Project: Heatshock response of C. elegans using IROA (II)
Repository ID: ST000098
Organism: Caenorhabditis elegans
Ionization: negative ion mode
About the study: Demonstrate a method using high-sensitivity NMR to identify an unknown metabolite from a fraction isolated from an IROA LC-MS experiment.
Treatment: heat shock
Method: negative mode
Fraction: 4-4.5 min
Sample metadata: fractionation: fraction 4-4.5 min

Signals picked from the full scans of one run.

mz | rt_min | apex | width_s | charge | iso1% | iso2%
215.1280 | 3.50 | 2.4e4 | 11 | - | - | -
164.0348 | 3.50 | 2.3e4 | 19 | - | - | -
83.0364 | 3.52 | 1.0e5 | 18 | - | - | -
138.8685 | 3.52 | 7.6e4 | 16 | - | - | -
113.0015 | 3.52 | 4.2e4 | 17 | - | - | -
127.0761 | 3.52 | 3.5e4 | 39 | - | - | -
174.9843 | 3.52 | 3.1e4 | 23 | - | - | -
324.9074 | 3.52 | 2.9e4 | 33 | - | - | -
222.9609 | 3.52 | 2.9e4 | 21 | - | - | -
112.0153 | 3.52 | 2.6e4 | 18 | - | - | -
112.9823 | 3.54 | 1.1e5 | 20 | - | - | -
360.7134 | 3.54 | 9.5e4 | 26 | - | - | -
362.7130 | 3.54 | 8.5e4 | 23 | - | - | -
174.9491 | 3.54 | 8.0e4 | 9 | - | - | -
305.9164 | 3.54 | 3.9e4 | 37 | - | - | -
194.8918 | 3.54 | 3.8e4 | 15 | - | - | -
112.9922 | 3.54 | 2.9e4 | 15 | - | - | -
175.0403 | 3.56 | 1.1e5 | 7 | - | - | -
144.0475 | 3.56 | 2.8e4 | 15 | - | - | -
99.0456 | 3.56 | 2.2e4 | 13 | - | - | -
129.9754 | 3.57 | 3.4e5 | 19 | - | - | -
197.9624 | 3.57 | 7.8e4 | 15 | - | - | -
127.0033 | 3.57 | 2.9e4 | 25 | - | - | -
189.0962 | 3.59 | 4.7e5 | 5 | - | - | -
180.0660 | 3.59 | 4.4e5 | 5 | - | - | -
256.0800 | 3.59 | 4.0e5 | 5 | - | - | -
249.0565 | 3.59 | 3.0e5 | 5 | - | - | -
188.0928 | 3.59 | 2.6e5 | 5 | - | - | -
181.0694 | 3.59 | 2.0e5 | 5 | - | - | -
325.0705 | 3.59 | 2.0e5 | 5 | - | - | -
316.0403 | 3.59 | 1.8e5 | 5 | - | - | -
310.0235 | 3.59 | 1.6e5 | 5 | - | - | -
112.9966 | 3.59 | 6.8e4 | 6 | - | - | -
154.9956 | 3.59 | 3.7e4 | 37 | - | - | -
135.9705 | 3.59 | 2.2e4 | 6 | - | - | -
147.0658 | 3.61 | 5.5e5 | 6 | - | - | -
107.0536 | 3.61 | 3.7e5 | 8 | - | - | -
171.0269 | 3.61 | 2.2e5 | 7 | 1 | 12 | -
409.0387 | 3.61 | 2.0e5 | 5 | - | - | -
112.9991 | 3.61 | 1.7e5 | 50 | - | - | -
